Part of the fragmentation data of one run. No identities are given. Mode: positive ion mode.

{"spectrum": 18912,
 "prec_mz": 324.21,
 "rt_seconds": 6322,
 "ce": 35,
 "peaks": [[314.798,0.03],[306.124,0.08],[303.320,0.02],[287.918,0.12],[269.892,0.02],[268.208,1.00],[233.947,0.07],[212.178,0.03]]}

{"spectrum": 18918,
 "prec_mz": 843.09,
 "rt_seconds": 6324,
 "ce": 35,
 "peaks": [[824.875,0.20],[823.642,0.80],[822.335,1.00],[812.571,0.15],[802.570,0.54],[796.487,0.31],[790.500,0.71],[782.453,0.47],[769.960,0.36],[766.273,0.36],[737.028,0.23],[714.694,0.17],[713.582,0.32],[687.643,0.47],[465.520,0.17],[351.094,0.18]]}

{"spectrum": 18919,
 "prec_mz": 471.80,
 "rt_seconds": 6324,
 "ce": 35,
 "peaks": [[462.672,0.64],[460.109,0.42],[458.174,0.56],[457.156,0.41],[453.971,0.69],[451.311,0.50],[450.669,0.95],[449.714,0.16],[449.010,0.42],[448.324,0.11],[444.914,0.11],[434.829,0.34],[430.796,1.00],[429.878,0.06],[428.992,0.17],[427.924,0.09],[425.373,0.06],[424.039,0.41],[421.741,0.14],[418.982,0.08],[413.722,0.40],[412.875,0.14],[407.451,0.19],[384.935,0.08],[382.979,0.08],[365.097,0.07],[351.904,0.15],[312.865,0.06]]}

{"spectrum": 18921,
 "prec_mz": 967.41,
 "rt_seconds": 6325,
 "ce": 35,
 "peaks": [[923.550,0.14],[896.064,0.82],[893.386,1.00],[869.076,0.20],[849.125,0.13],[835.830,0.18],[454.163,0.17]]}

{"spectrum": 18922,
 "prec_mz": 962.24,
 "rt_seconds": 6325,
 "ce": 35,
 "peaks": [[833.626,1.00],[813.540,0.27],[797.681,0.15]]}

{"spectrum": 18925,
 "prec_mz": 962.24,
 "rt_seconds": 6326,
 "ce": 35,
 "peaks": [[919.355,0.23],[915.658,1.00],[900.692,0.43],[888.708,0.21],[871.266,0.18],[833.779,0.31],[788.548,0.21]]}

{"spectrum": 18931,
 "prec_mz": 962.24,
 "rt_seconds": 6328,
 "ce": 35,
 "peaks": [[944.614,0.54],[931.029,1.00],[904.169,0.37],[901.229,0.56],[887.699,0.40],[874.427,0.37],[870.379,0.96],[657.207,0.49],[628.369,0.16]]}

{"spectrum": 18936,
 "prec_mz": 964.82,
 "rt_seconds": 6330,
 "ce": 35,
 "peaks": [[949.329,1.00],[934.427,0.43],[918.294,0.37],[904.427,0.11],[891.615,0.09],[890.543,0.21],[875.424,0.06],[874.217,0.88],[865.602,0.12],[820.590,0.15]]}

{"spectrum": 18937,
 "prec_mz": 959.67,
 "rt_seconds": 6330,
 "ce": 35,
 "peaks": [[924.600,1.00],[878.969,0.19],[855.652,0.22],[830.416,0.82],[828.391,0.19],[277.730,0.48]]}

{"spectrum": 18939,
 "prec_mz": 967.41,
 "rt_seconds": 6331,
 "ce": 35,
 "peaks": [[893.478,1.00],[887.533,0.36],[266.410,0.19]]}

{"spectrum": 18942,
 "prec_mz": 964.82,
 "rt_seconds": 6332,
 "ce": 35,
 "peaks": [[949.205,1.00],[923.392,0.33],[891.495,0.14],[890.397,0.10],[813.973,0.22],[596.698,0.15]]}

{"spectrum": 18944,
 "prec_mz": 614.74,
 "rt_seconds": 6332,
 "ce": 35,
 "peaks": [[606.405,0.13],[603.489,0.23],[602.237,1.00],[601.391,0.57],[600.383,0.43],[598.939,0.67],[596.727,0.37],[595.964,0.13],[595.215,0.17],[594.610,0.10],[593.569,0.44],[592.662,0.13],[591.398,0.25],[590.129,0.12],[587.613,0.60],[582.621,0.34],[576.689,0.10],[573.800,0.19],[570.893,0.44],[569.160,0.19],[556.473,0.22],[549.214,0.14],[541.287,0.10],[538.237,0.09],[534.117,0.23],[526.675,0.36],[515.944,0.13],[388.400,0.10]]}

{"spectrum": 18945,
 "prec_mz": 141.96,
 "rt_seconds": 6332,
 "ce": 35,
 "peaks": [[113.953,0.03],[97.883,1.00]]}

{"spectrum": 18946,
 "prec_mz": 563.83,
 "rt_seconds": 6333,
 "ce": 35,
 "peaks": [[555.074,0.12],[554.428,0.33],[553.683,0.11],[549.486,0.19],[545.961,0.15],[545.314,0.33],[543.852,0.40],[542.983,1.00],[541.210,0.33],[540.529,0.11],[537.015,0.20],[536.252,0.29],[535.350,0.35],[527.794,0.10],[526.390,0.19],[522.811,0.20],[519.393,0.39],[517.916,0.16],[513.166,0.09],[512.359,0.09],[509.962,0.20],[507.066,0.20],[506.137,0.16],[504.670,0.16],[503.536,0.25],[474.681,0.26],[436.033,0.14],[434.828,0.20]]}

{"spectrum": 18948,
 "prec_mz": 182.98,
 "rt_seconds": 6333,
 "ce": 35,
 "peaks": [[164.988,0.02],[141.830,1.00],[138.904,0.03]]}

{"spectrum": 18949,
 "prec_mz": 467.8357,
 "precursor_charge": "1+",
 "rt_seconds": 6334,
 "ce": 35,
 "peaks": [[458.407,0.08],[455.781,0.03],[454.052,0.03],[453.075,0.03],[452.234,0.07],[449.847,0.09],[448.247,0.03],[447.385,0.05],[446.436,0.02],[438.274,0.07],[426.658,0.05],[421.876,0.03],[408.862,1.00],[377.943,0.04],[363.938,0.09]]}

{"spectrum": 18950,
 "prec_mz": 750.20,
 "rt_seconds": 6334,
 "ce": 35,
 "peaks": [[720.771,0.44],[719.578,0.72],[716.836,0.97],[705.529,1.00],[676.257,0.29],[673.705,0.10],[660.746,0.18],[654.733,0.29],[648.998,0.15],[644.677,0.33],[591.945,0.60],[495.821,0.27]]}

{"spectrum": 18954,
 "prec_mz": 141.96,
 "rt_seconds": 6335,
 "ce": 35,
 "peaks": [[113.933,0.05],[97.896,1.00]]}

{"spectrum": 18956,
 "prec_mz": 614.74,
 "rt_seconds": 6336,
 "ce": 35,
 "peaks": [[612.102,0.13],[609.805,0.18],[606.386,0.57],[599.525,0.22],[594.885,1.00],[591.557,0.93],[590.364,0.26],[587.695,0.30],[586.589,0.10],[584.938,0.15],[577.880,0.28],[576.090,0.26],[573.178,0.13],[572.344,0.17],[570.279,0.24],[569.257,0.23],[558.738,0.55],[556.825,0.22],[553.714,0.18],[551.900,0.20],[541.220,0.07],[539.566,0.09],[538.344,0.13],[533.530,0.27],[524.883,0.10],[515.545,0.19],[486.319,0.14],[436.179,0.16]]}

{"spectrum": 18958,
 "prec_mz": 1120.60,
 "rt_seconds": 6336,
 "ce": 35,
 "peaks": [[1056.030,1.00],[450.663,0.18]]}

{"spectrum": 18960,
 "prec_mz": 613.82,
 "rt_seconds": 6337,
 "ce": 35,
 "peaks": [[601.355,0.17],[600.460,1.00],[598.657,0.20],[595.847,0.48],[591.005,0.30],[590.063,0.31],[585.899,0.06],[584.610,0.58],[583.869,0.17],[579.214,0.58],[577.399,0.24],[576.631,0.15],[572.788,0.28],[570.727,0.21],[567.772,0.12],[556.115,0.20],[555.024,0.11],[548.181,0.14],[541.641,0.07],[539.596,0.16],[525.078,0.10],[523.781,0.48],[403.780,0.11],[323.252,0.06],[307.309,0.14]]}

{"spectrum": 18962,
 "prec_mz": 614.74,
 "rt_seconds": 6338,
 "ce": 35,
 "peaks": [[604.488,0.20],[603.714,0.41],[602.775,0.19],[601.798,0.15],[600.081,0.71],[596.388,0.31],[594.873,0.60],[594.168,0.50],[591.363,0.48],[586.691,0.44],[579.275,0.26],[577.748,0.47],[576.679,0.34],[573.955,0.19],[571.917,0.27],[570.246,1.00],[554.394,0.23],[551.817,0.23],[548.754,0.17],[542.943,0.17],[540.000,0.30],[528.401,0.79],[526.237,0.37],[524.949,0.32],[523.713,0.72],[511.695,0.52],[501.318,0.44],[477.801,0.20]]}

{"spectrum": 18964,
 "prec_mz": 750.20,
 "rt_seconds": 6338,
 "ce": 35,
 "peaks": [[744.021,0.65],[734.672,0.31],[731.806,0.06],[727.914,0.57],[726.685,0.37],[723.410,0.44],[721.642,0.13],[717.981,1.00],[708.591,0.73],[705.630,0.07],[703.852,0.10],[690.578,0.20],[675.356,0.19],[671.713,0.59],[643.635,0.06],[642.498,0.24],[541.801,0.09]]}

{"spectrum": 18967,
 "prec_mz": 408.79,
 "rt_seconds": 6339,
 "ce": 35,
 "peaks": [[399.856,0.03],[394.102,0.07],[390.988,0.08],[388.830,0.05],[386.231,0.06],[385.453,0.05],[378.969,0.08],[377.254,0.02],[367.373,0.05],[362.793,0.02],[360.879,0.02],[348.910,0.02],[348.155,0.04],[336.690,0.03],[318.826,1.00],[297.171,0.03]]}

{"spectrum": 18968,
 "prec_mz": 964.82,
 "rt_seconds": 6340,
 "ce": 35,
 "peaks": [[954.245,1.00],[891.899,0.18],[877.639,0.08],[790.626,0.41],[767.643,0.11],[665.543,0.06]]}

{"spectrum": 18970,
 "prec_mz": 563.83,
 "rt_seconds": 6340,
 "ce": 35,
 "peaks": [[555.421,0.27],[554.756,0.83],[553.083,0.13],[550.094,0.39],[549.440,0.39],[548.564,1.00],[545.923,0.69],[545.265,0.52],[543.661,0.98],[542.713,0.50],[541.063,0.32],[536.991,0.45],[535.922,0.19],[530.322,0.17],[526.182,0.44],[523.711,0.31],[522.816,0.21],[519.291,0.53],[517.893,0.34],[496.433,0.34],[490.904,0.14],[489.857,0.16],[476.901,0.43],[474.844,0.47],[460.751,0.29],[441.959,0.12],[440.270,0.44],[145.185,0.12]]}

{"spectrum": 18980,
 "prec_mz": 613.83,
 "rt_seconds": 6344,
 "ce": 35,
 "peaks": [[605.088,0.09],[599.117,0.17],[596.368,0.09],[595.407,0.17],[594.642,0.29],[593.438,1.00],[590.200,0.65],[589.396,0.31],[585.120,0.37],[583.942,0.66],[578.415,0.07],[577.268,0.34],[576.318,0.16],[575.356,0.36],[569.661,0.09],[568.808,0.16],[553.740,0.59],[551.800,0.58],[540.499,0.42],[539.577,0.33],[536.660,0.15],[524.450,0.32],[523.526,0.97],[518.333,0.10],[509.756,0.10],[497.189,0.31],[469.813,0.09],[306.372,0.22]]}

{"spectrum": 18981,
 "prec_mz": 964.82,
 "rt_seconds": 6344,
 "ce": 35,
 "peaks": [[949.385,0.24],[918.461,0.62],[884.663,0.82],[848.549,0.31],[817.523,1.00],[735.566,0.22]]}

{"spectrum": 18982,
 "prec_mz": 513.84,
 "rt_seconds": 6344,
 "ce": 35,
 "peaks": [[510.903,0.04],[504.980,0.19],[500.208,0.05],[498.402,0.04],[495.596,0.06],[494.124,0.09],[493.100,0.21],[490.427,0.24],[486.893,0.03],[485.069,0.13],[483.700,0.06],[479.550,0.07],[478.210,0.06],[472.822,0.17],[471.311,0.08],[470.413,0.05],[469.404,0.07],[467.546,0.26],[457.293,0.14],[456.171,0.08],[454.813,0.18],[453.804,1.00],[442.844,0.10],[440.315,0.02],[437.275,0.02],[425.937,0.03],[423.987,0.05],[419.699,0.03]]}

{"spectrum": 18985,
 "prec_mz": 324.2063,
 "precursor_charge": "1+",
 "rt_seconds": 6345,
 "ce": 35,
 "peaks": [[315.120,0.03],[309.179,0.03],[288.096,0.04],[268.168,1.00]]}

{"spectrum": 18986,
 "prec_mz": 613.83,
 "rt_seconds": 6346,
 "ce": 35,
 "peaks": [[599.769,0.25],[597.159,0.14],[595.652,0.33],[591.298,0.46],[590.365,0.06],[586.653,0.10],[585.925,0.13],[584.403,0.29],[578.196,0.13],[577.406,0.09],[576.339,0.36],[575.420,0.28],[572.844,0.09],[570.765,0.36],[567.583,0.10],[560.402,0.07],[557.090,0.10],[553.730,0.12],[541.959,0.16],[541.103,0.09],[540.463,0.07],[533.399,0.08],[523.697,1.00],[509.120,0.28],[507.502,0.06],[477.498,0.22],[450.963,0.04],[432.956,0.07]]}

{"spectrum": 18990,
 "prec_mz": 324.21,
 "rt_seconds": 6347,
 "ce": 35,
 "peaks": [[308.789,0.02],[288.057,0.05],[268.214,1.00],[212.103,0.03]]}

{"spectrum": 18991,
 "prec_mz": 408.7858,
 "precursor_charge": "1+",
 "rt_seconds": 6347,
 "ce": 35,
 "peaks": [[399.468,0.04],[396.866,0.03],[390.978,0.03],[388.285,0.04],[366.208,0.02],[347.802,0.02],[319.835,0.02],[318.865,1.00]]}

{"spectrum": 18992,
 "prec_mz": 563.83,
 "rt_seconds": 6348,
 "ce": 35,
 "peaks": [[559.215,0.42],[554.691,0.56],[552.388,0.56],[551.069,0.77],[550.211,0.34],[549.302,0.98],[547.822,0.36],[545.590,0.53],[543.875,0.32],[542.890,0.84],[540.795,1.00],[540.094,0.31],[535.378,0.49],[527.126,0.38],[526.413,0.48],[525.127,0.34],[521.871,0.39],[521.137,0.50],[517.723,0.52],[505.864,0.40],[503.766,0.51],[487.734,0.51],[486.094,0.53],[482.851,0.36],[474.893,0.80],[434.779,0.37],[407.230,0.35],[370.883,0.36]]}

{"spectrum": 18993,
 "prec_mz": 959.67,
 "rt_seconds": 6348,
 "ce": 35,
 "peaks": [[943.943,1.00],[832.395,0.98],[830.612,0.30],[811.348,0.36],[790.790,0.35]]}

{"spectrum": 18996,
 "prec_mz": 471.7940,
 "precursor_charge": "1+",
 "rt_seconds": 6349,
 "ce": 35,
 "peaks": [[463.270,0.12],[458.003,0.12],[457.205,0.25],[454.418,0.05],[453.724,1.00],[451.131,0.25],[448.701,0.12],[447.259,0.04],[444.984,0.05],[443.696,0.09],[442.364,0.14],[440.752,0.15],[437.400,0.05],[435.486,0.04],[434.382,0.07],[431.938,0.09],[431.011,0.17],[428.806,0.06],[426.800,0.18],[425.852,0.04],[422.951,0.16],[412.063,0.04],[410.707,0.07],[399.871,0.04],[397.687,0.06],[381.975,0.09],[370.216,0.04],[310.040,0.06]]}

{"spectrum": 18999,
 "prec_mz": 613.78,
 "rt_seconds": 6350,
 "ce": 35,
 "peaks": [[604.139,0.21],[599.443,0.40],[595.781,0.15],[592.688,0.67],[590.938,0.10],[584.108,0.34],[581.271,0.30],[580.284,0.23],[577.978,0.27],[577.278,0.16],[574.517,1.00],[572.784,0.15],[567.857,0.48],[555.276,0.76],[541.656,0.28],[540.278,0.07],[528.856,0.15],[524.603,0.16],[523.761,0.76],[414.095,0.19],[387.237,0.14]]}

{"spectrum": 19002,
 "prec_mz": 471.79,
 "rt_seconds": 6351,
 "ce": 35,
 "peaks": [[462.433,0.49],[459.972,0.21],[458.406,0.28],[457.799,0.30],[457.156,0.42],[453.935,1.00],[451.875,0.23],[451.255,0.25],[450.653,0.31],[449.794,0.26],[446.522,0.11],[444.809,0.07],[444.179,0.07],[442.816,0.14],[435.468,0.15],[431.730,0.10],[430.798,0.11],[429.115,0.08],[426.815,0.10],[419.392,0.10],[413.880,0.09],[412.831,0.13],[412.023,0.13],[409.802,0.09],[405.690,0.10],[396.296,0.23],[382.055,0.06],[303.003,0.08]]}

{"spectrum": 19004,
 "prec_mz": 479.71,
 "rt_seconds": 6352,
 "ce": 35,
 "peaks": [[470.438,0.20],[465.778,0.08],[461.790,0.04],[459.797,0.06],[454.811,0.03],[453.072,0.04],[451.977,0.08],[450.661,0.06],[447.012,0.03],[439.124,0.04],[437.036,0.04],[435.919,0.36],[434.864,0.51],[408.688,0.04],[390.803,0.09],[389.822,1.00],[361.710,0.03]]}

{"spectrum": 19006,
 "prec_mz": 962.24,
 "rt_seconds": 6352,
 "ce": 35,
 "peaks": [[891.079,0.65],[729.417,1.00]]}

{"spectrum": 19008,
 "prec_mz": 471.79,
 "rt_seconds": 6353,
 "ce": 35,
 "peaks": [[469.202,0.07],[465.290,0.06],[464.672,0.05],[463.396,0.13],[462.691,0.24],[460.174,0.20],[457.948,0.09],[457.265,0.25],[453.818,1.00],[451.203,0.29],[449.180,0.13],[445.888,0.04],[443.910,0.30],[442.698,0.03],[441.497,0.03],[437.868,0.06],[434.182,0.08],[431.024,0.14],[427.807,0.03],[426.118,0.05],[420.463,0.04],[415.263,0.06],[413.021,0.04],[411.827,0.07],[409.776,0.16],[394.042,0.03],[386.014,0.06],[366.078,0.03]]}

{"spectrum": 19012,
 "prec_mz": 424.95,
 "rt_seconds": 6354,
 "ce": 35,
 "peaks": [[419.702,0.22],[410.805,0.21],[409.220,0.90],[408.083,0.34],[406.913,0.39],[404.453,0.70],[403.682,1.00],[402.158,0.29],[401.008,0.18],[397.926,0.19],[396.794,0.13],[395.772,0.14],[387.400,0.29],[385.952,0.15],[384.902,0.09],[379.020,0.13],[368.865,0.17],[365.969,0.45],[363.065,0.06],[361.167,0.08],[350.747,0.10],[337.952,0.19],[334.906,0.10],[320.941,0.18],[319.356,0.04],[220.934,0.10]]}

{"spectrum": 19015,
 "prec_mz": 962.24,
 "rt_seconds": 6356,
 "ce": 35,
 "peaks": [[894.030,1.00]]}

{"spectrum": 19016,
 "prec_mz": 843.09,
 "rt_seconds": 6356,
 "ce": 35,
 "peaks": [[771.208,0.43],[768.659,0.19],[761.313,1.00],[752.492,0.13],[738.717,0.23],[713.560,0.63],[650.787,0.29],[359.046,0.12]]}

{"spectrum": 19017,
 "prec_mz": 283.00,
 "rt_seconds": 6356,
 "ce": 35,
 "peaks": [[269.046,0.04],[268.217,0.08],[267.093,0.35],[266.164,0.11],[264.956,0.78],[262.948,0.08],[262.315,0.10],[259.951,0.07],[254.922,0.05],[252.896,0.03],[241.970,0.16],[241.050,0.03],[239.936,0.04],[239.063,0.10],[237.012,1.00],[234.907,0.03],[222.975,0.10],[218.935,0.14],[207.080,0.02],[204.778,0.02],[200.898,0.03],[176.927,0.08]]}

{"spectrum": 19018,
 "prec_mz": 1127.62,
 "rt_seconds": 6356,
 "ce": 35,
 "peaks": [[985.660,1.00]]}

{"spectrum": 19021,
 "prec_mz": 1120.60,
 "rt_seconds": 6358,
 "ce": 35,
 "peaks": [[840.845,1.00],[768.609,0.18],[746.238,0.37]]}

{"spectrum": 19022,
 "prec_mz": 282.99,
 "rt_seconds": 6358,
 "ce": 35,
 "peaks": [[273.334,0.06],[271.040,0.03],[269.188,0.15],[268.108,0.08],[267.146,0.29],[266.143,0.26],[264.950,1.00],[255.031,0.05],[254.225,0.04],[253.177,0.10],[241.851,0.12],[239.825,0.02],[238.977,0.25],[236.871,0.99],[234.948,0.04],[222.982,0.17],[221.004,0.06],[218.959,0.09],[206.913,0.03],[200.840,0.07],[188.861,0.02],[176.997,0.10]]}

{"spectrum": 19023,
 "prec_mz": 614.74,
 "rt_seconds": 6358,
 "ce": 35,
 "peaks": [[607.787,0.07],[605.635,0.25],[604.702,0.30],[603.118,0.42],[600.498,0.30],[598.468,0.50],[596.545,0.13],[594.367,0.17],[593.141,0.10],[591.687,0.06],[587.048,0.13],[586.247,0.37],[585.390,0.14],[584.294,1.00],[578.361,0.16],[577.499,0.57],[575.219,0.16],[573.504,0.17],[570.782,0.45],[568.234,0.10],[556.284,0.24],[552.705,0.09],[542.402,0.33],[535.675,0.11],[524.786,0.40],[508.910,0.11],[442.997,0.13],[202.997,0.10]]}

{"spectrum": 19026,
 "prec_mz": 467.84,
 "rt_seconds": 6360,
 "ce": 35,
 "peaks": [[458.824,0.03],[455.109,0.07],[452.056,0.05],[447.901,0.02],[444.079,0.05],[438.259,0.02],[426.469,0.05],[408.846,1.00],[363.947,0.16]]}

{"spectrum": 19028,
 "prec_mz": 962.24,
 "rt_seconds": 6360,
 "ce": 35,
 "peaks": [[925.963,0.97],[917.639,1.00],[888.090,0.92],[872.470,0.27],[871.268,0.50],[773.564,0.21],[594.685,0.30],[472.857,0.22]]}

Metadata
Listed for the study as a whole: food metagenome, blank sample
Instrument: LTQ-FT (Thermo Fisher Scientific)
Run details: food: Lactic acid bacteria beverages; organism: food metagenome
Dataset: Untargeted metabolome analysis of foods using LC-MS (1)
